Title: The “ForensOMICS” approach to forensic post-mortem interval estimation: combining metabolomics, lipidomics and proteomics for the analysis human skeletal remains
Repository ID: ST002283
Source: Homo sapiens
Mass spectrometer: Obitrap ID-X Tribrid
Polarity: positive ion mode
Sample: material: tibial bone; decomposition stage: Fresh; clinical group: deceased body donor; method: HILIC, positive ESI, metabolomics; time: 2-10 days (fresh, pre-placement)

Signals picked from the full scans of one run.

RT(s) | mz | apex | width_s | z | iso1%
519 | 602.441 | 5.9e4 | 4 | - | -
519 | 621.392 | 5.8e4 | 28 | - | -
519 | 858.098 | 5.8e4 | 3 | - | -
519 | 563.067 | 5.6e4 | 5 | - | -
519 | 800.057 | 5.0e4 | 5 | - | -
519 | 534.051 | 4.9e4 | 3 | - | -
519 | 844.083 | 4.6e4 | 6 | - | -
519 | 189.123 | 9.0e4 | 5 | - | -
519 | 163.109 | 6.9e4 | 5 | - | -
519 | 756.031 | 6.0e4 | 6 | - | -
519 | 777.542 | 5.7e4 | 8 | 1 | 49
520 | 240.180 | 5.2e4 | 40 | - | -
521 | 508.324 | 4.9e4 | 3 | - | -
521 | 173.461 | 9.9e4 | 4 | - | -
521 | 192.138 | 7.3e4 | 30 | - | -
521 | 245.160 | 5.8e4 | 4 | - | -
521 | 157.097 | 5.0e4 | 5 | - | -
522 | 385.172 | 1.1e5 | 5 | - | -
522 | 117.102 | 9.5e4 | 5 | - | -
522 | 100.075 | 6.3e4 | 4 | - | -
523 | 115.086 | 1.8e5 | 5 | - | -
524 | 328.197 | 5.8e4 | 4 | - | -
525 | 432.280 | 2.3e5 | 8 | - | -
525 | 476.306 | 2.1e5 | 27 | - | -
525 | 704.007 | 1.8e5 | 17 | - | -
525 | 769.545 | 1.7e5 | 10 | - | -
525 | 645.464 | 1.3e5 | 9 | 1 | 42
525 | 328.232 | 1.0e5 | 9 | - | -
525 | 339.202 | 9.3e4 | 7 | 1 | 20
525 | 356.229 | 9.1e4 | 4 | - | -
525 | 125.986 | 8.9e4 | 26 | - | -
525 | 538.261 | 7.2e4 | 3 | 1 | 24
525 | 113.107 | 6.7e4 | 9 | - | -
525 | 383.229 | 6.3e4 | 6 | - | -
525 | 326.377 | 6.1e4 | 15 | - | -
525 | 948.716 | 6.0e4 | 3 | - | -
525 | 188.139 | 5.5e4 | 4 | - | -
525 | 563.402 | 5.3e4 | 2 | - | -
525 | 740.462 | 5.1e4 | 7 | 1 | 49
525 | 708.510 | 5.1e4 | 2 | - | -
525 | 712.506 | 4.8e4 | 3 | - | -
525 | 552.482 | 4.6e4 | 2 | - | -
525 | 521.334 | 4.6e4 | 12 | - | -
525 | 350.179 | 4.4e4 | 3 | - | -
525 | 756.533 | 4.4e4 | 3 | - | -
527 | 138.055 | 9.9e4 | 5 | - | -
527 | 425.250 | 6.1e4 | 5 | - | -
527 | 126.055 | 2.4e5 | 17 | - | -
527 | 186.087 | 9.8e4 | 5 | - | -
527 | 257.160 | 9.6e4 | 5 | - | -
527 | 422.164 | 5.6e4 | 5 | - | -
528 | 400.182 | 1.2e5 | 3 | 1 | 29
528 | 447.232 | 1.0e5 | 5 | - | -
528 | 133.031 | 7.8e4 | 6 | - | -
528 | 175.118 | 5.3e4 | 5 | - | -
528 | 819.509 | 5.3e4 | 3 | - | -
528 | 169.169 | 4.9e4 | 8 | - | -
528 | 433.283 | 4.9e4 | 40 | - | -
528 | 621.893 | 4.3e4 | 8 | - | -
530 | 150.058 | 1.8e5 | 6 | - | -
530 | 770.046 | 1.4e5 | 16 | 1 | 18
530 | 242.149 | 1.2e5 | 5 | - | -
530 | 231.181 | 1.0e5 | 3 | - | -
530 | 835.584 | 9.8e4 | 4 | - | -
530 | 460.311 | 8.1e4 | 8 | - | -
530 | 643.405 | 8.0e4 | 4 | - | -
530 | 393.210 | 7.7e4 | 4 | - | -
530 | 260.160 | 7.2e4 | 3 | - | -
530 | 481.261 | 6.0e4 | 4 | - | -
530 | 259.176 | 5.9e4 | 5 | - | -
530 | 144.102 | 5.2e4 | 7 | - | -
530 | 552.685 | 5.0e4 | 5 | - | -
530 | 167.154 | 4.9e4 | 8 | - | -
530 | 401.262 | 4.8e4 | 2 | - | -
530 | 709.945 | 4.8e4 | 20 | - | -
530 | 304.132 | 4.7e4 | 2 | - | -
530 | 281.158 | 4.6e4 | 2 | - | -
530 | 316.197 | 4.6e4 | 4 | - | -
530 | 548.392 | 4.6e4 | 7 | - | -
530 | 816.639 | 4.5e4 | 38 | - | -
530 | 483.376 | 4.5e4 | 5 | - | -
530 | 467.301 | 4.4e4 | 2 | - | -
531 | 228.145 | 4.6e4 | 4 | - | -
532 | 223.107 | 5.5e4 | 5 | - | -
532 | 220.934 | 4.8e4 | 18 | - | -
533 | 272.160 | 1.3e5 | 4 | - | -
534 | 117.138 | 1.6e5 | 32 | - | -
534 | 288.921 | 1.1e5 | 7 | - | -
534 | 421.856 | 4.8e4 | 3 | - | -
534 | 424.896 | 4.3e4 | 3 | - | -
534 | 281.904 | 1.6e5 | 5 | - | -
534 | 349.891 | 1.0e5 | 5 | - | -
534 | 279.142 | 8.2e4 | 7 | - | -
534 | 488.872 | 7.1e4 | 3 | - | -
534 | 420.885 | 7.1e4 | 4 | - | -
534 | 556.858 | 5.8e4 | 5 | - | -
535 | 417.879 | 1.1e5 | 4 | - | -
535 | 553.853 | 9.8e4 | 3 | - | -
535 | 621.840 | 8.6e4 | 3 | - | -
535 | 608.875 | 7.4e4 | 3 | - | -
535 | 757.814 | 7.1e4 | 3 | - | -
535 | 624.846 | 5.7e4 | 3 | - | -
535 | 825.802 | 5.4e4 | 4 | - | -
535 | 689.827 | 5.2e4 | 3 | - | -
536 | 160.096 | 4.5e4 | 4 | - | -
537 | 309.152 | 3.2e5 | 3 | 1 | 12
537 | 477.242 | 2.0e5 | 4 | 1 | 19
537 | 173.461 | 1.8e5 | 3 | - | -
537 | 205.069 | 1.5e5 | 3 | - | -
537 | 489.242 | 1.4e5 | 3 | 1 | 31
537 | 287.182 | 1.3e5 | 3 | - | -
537 | 393.209 | 1.2e5 | 9 | - | -
537 | 489.206 | 1.2e5 | 4 | - | -
537 | 435.232 | 1.1e5 | 3 | 1 | 36
537 | 217.104 | 1.1e5 | 9 | - | -
537 | 131.081 | 1.1e5 | 5 | - | -
537 | 261.130 | 1.0e5 | 6 | - | -
537 | 481.261 | 1.0e5 | 7 | 1 | 21
537 | 305.156 | 9.9e4 | 8 | - | -
537 | 349.183 | 9.8e4 | 9 | - | -
537 | 324.163 | 9.4e4 | 3 | - | -
537 | 518.269 | 8.6e4 | 4 | - | -
537 | 323.168 | 8.1e4 | 3 | - | -
537 | 525.287 | 8.0e4 | 6 | - | -
537 | 447.232 | 7.9e4 | 3 | - | -
537 | 376.195 | 7.0e4 | 3 | - | -
537 | 485.282 | 6.7e4 | 3 | - | -
537 | 359.240 | 6.4e4 | 5 | - | -
537 | 668.869 | 5.7e4 | 6 | - | -
537 | 569.313 | 5.6e4 | 7 | - | -
537 | 560.243 | 5.5e4 | 3 | - | -
537 | 358.219 | 5.4e4 | 3 | - | -
537 | 212.100 | 5.2e4 | 3 | - | -
537 | 408.221 | 4.9e4 | 4 | - | -
537 | 226.166 | 4.8e4 | 3 | - | -
537 | 429.256 | 4.7e4 | 2 | - | -
537 | 311.168 | 4.3e4 | 3 | - | -
537 | 370.220 | 4.3e4 | 5 | - | -
538 | 173.459 | 2.5e5 | 3 | - | -
538 | 941.318 | 2.3e5 | 5 | 1 | 16
538 | 907.325 | 2.1e5 | 6 | 1 | 22
538 | 167.079 | 1.4e5 | 7 | - | -
538 | 144.982 | 1.4e5 | 43 | - | -
538 | 140.068 | 8.5e4 | 5 | - | -
538 | 173.078 | 7.3e4 | 8 | - | -
538 | 805.845 | 6.6e4 | 6 | - | -
538 | 280.126 | 5.3e4 | 3 | - | -
538 | 357.153 | 1.1e5 | 4 | 1 | 15
538 | 840.840 | 8.2e4 | 5 | - | -
538 | 703.363 | 4.4e4 | 4 | - | -
539 | 839.337 | 1.9e5 | 6 | 2 | 133
539 | 873.331 | 1.8e5 | 6 | 2 | 61
539 | 771.351 | 1.2e5 | 6 | - | -
539 | 380.190 | 6.7e4 | 4 | - | -
539 | 975.312 | 2.2e5 | 6 | 2 | 106
539 | 805.344 | 2.1e5 | 6 | 1 | 13
539 | 432.917 | 1.4e5 | 6 | - | -
539 | 737.357 | 1.1e5 | 5 | - | -
539 | 330.249 | 7.7e4 | 4 | - | -
539 | 364.931 | 6.7e4 | 7 | - | -
539 | 161.103 | 6.1e4 | 4 | - | -
539 | 688.301 | 5.6e4 | 4 | - | -
539 | 272.171 | 5.0e4 | 3 | - | -
539 | 364.195 | 4.5e4 | 4 | - | -
540 | 350.179 | 2.8e5 | 3 | 1 | 16
540 | 253.127 | 1.6e5 | 3 | - | -
540 | 188.139 | 4.6e4 | 3 | - | -
540 | 236.100 | 4.4e4 | 3 | - | -
540 | 273.095 | 4.4e4 | 5 | - | -
541 | 313.197 | 6.6e4 | 4 | - | -
542 | 976.354 | 5.2e4 | 2 | - | -
542 | 162.050 | 1.9e5 | 4 | - | -
542 | 298.024 | 1.2e5 | 4 | - | -
542 | 553.853 | 9.3e4 | 3 | - | -
542 | 501.986 | 7.7e4 | 4 | - | -
542 | 705.948 | 4.8e4 | 4 | - | -
543 | 417.879 | 1.1e5 | 4 | - | -
543 | 692.833 | 5.7e4 | 4 | - | -
543 | 569.973 | 5.2e4 | 3 | - | -
543 | 841.921 | 5.0e4 | 3 | - | -
543 | 424.896 | 4.7e4 | 6 | - | -
543 | 421.217 | 4.6e4 | 12 | - | -
543 | 352.897 | 5.7e4 | 6 | - | -
544 | 130.159 | 2.7e5 | 9 | - | -
544 | 216.922 | 1.1e5 | 4 | - | -
544 | 463.190 | 8.6e4 | 5 | 1 | 29
544 | 173.461 | 7.7e4 | 3 | - | -
544 | 440.249 | 6.4e4 | 5 | - | -
544 | 380.190 | 5.1e4 | 3 | - | -
544 | 643.404 | 5.1e4 | 10 | - | -
544 | 441.208 | 5.0e4 | 5 | - | -
544 | 272.160 | 4.6e4 | 4 | - | -
544 | 158.092 | 5.4e4 | 4 | - | -
545 | 352.978 | 6.3e4 | 5 | - | -
545 | 116.070 | 5.2e4 | 2 | - | -
546 | 130.159 | 3.3e5 | 14 | - | -
546 | 126.055 | 2.6e5 | 13 | - | -
546 | 117.138 | 2.0e5 | 7 | - | -
546 | 323.168 | 1.3e5 | 5 | - | -
546 | 301.186 | 9.5e4 | 5 | - | -
546 | 608.384 | 8.4e4 | 10 | - | -
546 | 299.218 | 7.3e4 | 4 | - | -
546 | 314.134 | 6.5e4 | 7 | - | -
546 | 309.152 | 6.4e4 | 6 | - | -
546 | 333.152 | 5.1e4 | 5 | - | -
546 | 429.245 | 4.9e4 | 4 | - | -
547 | 451.227 | 7.5e4 | 6 | 1 | 40
547 | 414.234 | 5.4e4 | 5 | - | -
547 | 286.175 | 4.3e4 | 5 | - | -
549 | 239.111 | 4.8e4 | 3 | - | -
549 | 160.034 | 2.0e5 | 5 | - | -
549 | 492.253 | 6.8e4 | 4 | 1 | 25
549 | 814.073 | 6.2e4 | 9 | - | -
550 | 392.190 | 2.3e5 | 4 | 1 | 14
550 | 681.994 | 1.5e5 | 9 | 1 | 17
550 | 380.190 | 1.3e5 | 4 | 1 | 15
550 | 293.158 | 1.3e5 | 4 | - | -
550 | 271.176 | 1.2e5 | 5 | - | -
550 | 370.208 | 1.1e5 | 4 | - | -
550 | 296.009 | 9.6e4 | 5 | - | -
550 | 336.163 | 8.7e4 | 3 | - | -
550 | 712.005 | 8.4e4 | 8 | - | -
550 | 518.269 | 7.2e4 | 4 | - | -
550 | 350.962 | 6.8e4 | 5 | - | -
550 | 279.133 | 6.2e4 | 6 | - | -
550 | 167.154 | 6.0e4 | 5 | - | -
550 | 416.285 | 5.2e4 | 7 | - | -
550 | 350.179 | 5.1e4 | 5 | - | -
550 | 364.195 | 5.1e4 | 3 | - | -
550 | 594.444 | 5.0e4 | 5 | - | -
550 | 621.391 | 4.9e4 | 11 | - | -
550 | 358.208 | 4.6e4 | 4 | - | -
551 | 265.126 | 2.9e5 | 4 | 1 | 13
551 | 704.007 | 1.2e5 | 24 | 1 | 15
551 | 182.089 | 1.1e5 | 4 | - | -
551 | 328.232 | 6.0e4 | 43 | - | -
551 | 777.542 | 4.3e4 | 11 | - | -
551 | 243.144 | 2.0e5 | 4 | 1 | 15
551 | 836.086 | 5.2e4 | 8 | - | -
551 | 770.548 | 4.8e4 | 10 | - | -
551 | 281.100 | 4.6e4 | 4 | - | -
552 | 448.180 | 2.2e5 | 5 | 1 | 23
552 | 426.198 | 1.9e5 | 4 | 1 | 21
552 | 130.086 | 2.4e5 | 5 | 1 | 6
552 | 369.213 | 1.1e5 | 7 | - | -
552 | 343.197 | 1.0e5 | 7 | - | -
552 | 687.431 | 7.1e4 | 2 | 1 | 21
552 | 362.019 | 6.5e4 | 6 | - | -
552 | 520.284 | 5.7e4 | 3 | - | -
552 | 335.169 | 5.6e4 | 6 | - | -
552 | 504.253 | 5.4e4 | 3 | - | -
552 | 712.397 | 5.0e4 | 3 | - | -
552 | 665.920 | 4.5e4 | 10 | - | -
552 | 422.164 | 4.4e4 | 3 | - | -
552 | 498.303 | 4.3e4 | 3 | - | -
553 | 226.044 | 1.2e5 | 5 | 1 | 9
553 | 165.054 | 7.9e4 | 5 | - | -
553 | 136.075 | 4.5e4 | 6 | - | -
555 | 182.081 | 2.1e5 | 6 | - | -
555 | 242.149 | 9.1e4 | 5 | - | -
555 | 400.218 | 6.9e4 | 5 | - | -
555 | 314.181 | 4.7e4 | 5 | - | -
556 | 217.154 | 5.9e4 | 4 | - | -
557 | 125.986 | 9.6e4 | 23 | - | -
557 | 162.112 | 2.7e5 | 5 | 1 | 6
557 | 340.197 | 1.3e5 | 4 | 1 | 26
557 | 362.179 | 1.2e5 | 4 | - | -
557 | 769.544 | 1.2e5 | 5 | 2 | 85
557 | 203.138 | 8.3e4 | 4 | - | -
557 | 755.528 | 7.1e4 | 4 | - | -
557 | 792.560 | 5.5e4 | 4 | - | -
557 | 433.216 | 5.3e4 | 4 | - | -
557 | 224.139 | 5.0e4 | 6 | - | -
557 | 521.335 | 4.6e4 | 10 | - | -
557 | 753.469 | 4.6e4 | 5 | 2 | 63
557 | 141.065 | 4.4e4 | 5 | - | -
559 | 126.054 | 1.9e5 | 3 | - | -
560 | 187.107 | 2.3e5 | 5 | 1 | 9
560 | 173.461 | 6.7e4 | 2 | - | -
560 | 463.227 | 4.8e4 | 5 | - | -
561 | 645.464 | 1.1e5 | 17 | 2 | 66
561 | 231.170 | 6.4e4 | 4 | - | -
561 | 212.102 | 5.4e4 | 4 | - | -
562 | 659.480 | 2.1e5 | 13 | 2 | 70
562 | 703.505 | 1.9e5 | 21 | 1 | 38
562 | 245.149 | 1.5e5 | 6 | 1 | 8
562 | 747.532 | 1.3e5 | 9 | - | -
562 | 637.968 | 1.3e5 | 25 | - | -
562 | 623.451 | 1.1e5 | 9 | 2 | 65
562 | 513.229 | 1.1e5 | 3 | - | -
562 | 711.503 | 9.5e4 | 9 | - | -
562 | 791.557 | 9.2e4 | 13 | 1 | 57
562 | 689.490 | 9.1e4 | 12 | 2 | 93
562 | 549.916 | 8.6e4 | 6 | - | -
562 | 505.389 | 8.4e4 | 12 | - | -
562 | 813.571 | 8.4e4 | 4 | 1 | 33
562 | 497.271 | 7.8e4 | 6 | - | -
562 | 667.979 | 7.4e4 | 16 | - | -
562 | 139.123 | 7.2e4 | 33 | - | -
562 | 527.903 | 7.1e4 | 6 | - | -
562 | 213.123 | 6.4e4 | 6 | - | -
562 | 756.031 | 5.8e4 | 8 | - | -
562 | 524.293 | 5.5e4 | 4 | - | -
562 | 523.250 | 4.9e4 | 5 | - | -
562 | 169.169 | 4.9e4 | 30 | - | -
563 | 214.129 | 1.2e5 | 5 | - | -
564 | 129.102 | 5.2e4 | 8 | - | -
564 | 442.192 | 1.8e5 | 3 | 1 | 17
564 | 265.126 | 1.4e5 | 4 | - | -
564 | 243.144 | 1.1e5 | 5 | - | -
564 | 579.425 | 9.0e4 | 3 | - | -
564 | 660.483 | 6.9e4 | 13 | - | -
564 | 535.399 | 6.4e4 | 16 | - | -
564 | 665.418 | 5.8e4 | 4 | - | -
564 | 748.535 | 5.2e4 | 6 | - | -
564 | 464.174 | 5.1e4 | 4 | - | -
564 | 529.297 | 4.8e4 | 4 | - | -
564 | 353.868 | 4.8e4 | 30 | - | -
564 | 835.583 | 4.7e4 | 11 | - | -
564 | 238.115 | 4.4e4 | 4 | - | -
565 | 301.234 | 1.5e5 | 5 | 1 | 12
565 | 349.891 | 8.7e4 | 33 | - | -
565 | 329.181 | 7.7e4 | 4 | - | -
565 | 539.244 | 6.9e4 | 6 | 1 | 35
565 | 682.495 | 6.7e4 | 4 | - | -
565 | 726.522 | 6.7e4 | 13 | - | -
565 | 127.086 | 4.8e4 | 10 | - | -
565 | 472.276 | 4.7e4 | 5 | - | -
565 | 197.628 | 4.5e4 | 11 | - | -
566 | 335.218 | 6.5e4 | 6 | - | -
567 | 126.055 | 2.9e5 | 7 | - | -
567 | 174.123 | 9.8e4 | 4 | - | -
567 | 194.089 | 9.6e4 | 4 | - | -
567 | 111.091 | 8.8e4 | 153 | - | -
567 | 172.108 | 7.9e4 | 5 | - | -
567 | 228.134 | 5.8e4 | 5 | - | -
567 | 169.985 | 3.0e5 | 4 | - | -
567 | 305.960 | 1.5e5 | 5 | - | -
567 | 148.003 | 5.8e4 | 4 | - | -
568 | 126.022 | 2.8e5 | 4 | - | -
568 | 267.142 | 7.3e4 | 4 | - | -
568 | 286.187 | 2.4e5 | 3 | 1 | 15
568 | 173.462 | 7.2e4 | 4 | - | -
568 | 237.973 | 7.1e4 | 5 | - | -
568 | 245.160 | 5.8e4 | 5 | - | -
568 | 509.921 | 5.0e4 | 4 | - | -
568 | 471.255 | 4.7e4 | 4 | - | -
568 | 542.292 | 4.6e4 | 3 | - | -
568 | 522.263 | 4.6e4 | 4 | - | -
568 | 400.218 | 4.4e4 | 6 | - | -
568 | 366.175 | 4.4e4 | 4 | - | -
568 | 441.935 | 4.3e4 | 5 | - | -
570 | 483.219 | 5.1e4 | 3 | - | -
570 | 424.896 | 4.7e4 | 18 | - | -
571 | 272.160 | 1.1e5 | 6 | 1 | 13
571 | 356.204 | 9.0e4 | 7 | - | -
571 | 335.168 | 8.6e4 | 6 | - | -
571 | 246.144 | 5.6e4 | 4 | - | -
571 | 313.186 | 4.9e4 | 5 | - | -
571 | 394.209 | 4.4e4 | 6 | - | -
572 | 336.163 | 1.1e5 | 4 | - | -
572 | 118.086 | 2.7e5 | 18 | - | -
572 | 212.102 | 6.6e4 | 4 | - | -
572 | 314.181 | 5.4e4 | 5 | - | -
573 | 236.149 | 1.1e5 | 4 | - | -
573 | 566.887 | 7.6e4 | 9 | - | -
573 | 634.874 | 4.5e4 | 5 | - | -
574 | 430.913 | 2.0e5 | 9 | - | -
574 | 362.926 | 1.7e5 | 11 | - | -
574 | 158.964 | 1.6e5 | 30 | - | -
574 | 498.900 | 1.2e5 | 11 | - | -
574 | 294.938 | 8.2e4 | 18 | - | -
574 | 356.909 | 5.0e4 | 19 | - | -
574 | 420.885 | 4.5e4 | 11 | - | -
575 | 417.879 | 7.3e4 | 30 | - | -
576 | 281.904 | 1.6e5 | 31 | - | -
576 | 126.055 | 2.9e5 | 5 | - | -
578 | 265.126 | 2.0e5 | 4 | 1 | 10
578 | 792.059 | 7.5e4 | 10 | - | -
578 | 243.145 | 5.9e4 | 8 | - | -
578 | 778.044 | 5.0e4 | 7 | - | -
579 | 217.129 | 6.3e4 | 4 | - | -
579 | 126.055 | 2.7e5 | 3 | - | -
579 | 168.074 | 5.3e4 | 6 | - | -
580 | 148.042 | 9.1e4 | 4 | - | -
580 | 651.308 | 6.9e4 | 5 | 1 | 29
581 | 306.894 | 1.2e5 | 14 | - | -
581 | 184.985 | 1.1e5 | 4 | - | -
581 | 308.889 | 5.4e4 | 5 | - | -
581 | 140.995 | 5.0e4 | 4 | - | -
581 | 186.981 | 4.6e4 | 4 | - | -
581 | 442.869 | 4.4e4 | 16 | - | -
581 | 399.235 | 5.5e4 | 5 | - | -
583 | 356.192 | 1.2e5 | 4 | - | -
583 | 378.175 | 8.3e4 | 5 | - | -
583 | 182.090 | 7.6e4 | 4 | - | -
583 | 328.197 | 6.2e4 | 6 | - | -
583 | 223.191 | 5.1e4 | 3 | - | -
585 | 126.055 | 3.2e5 | 4 | - | -
585 | 259.151 | 1.0e5 | 5 | - | -
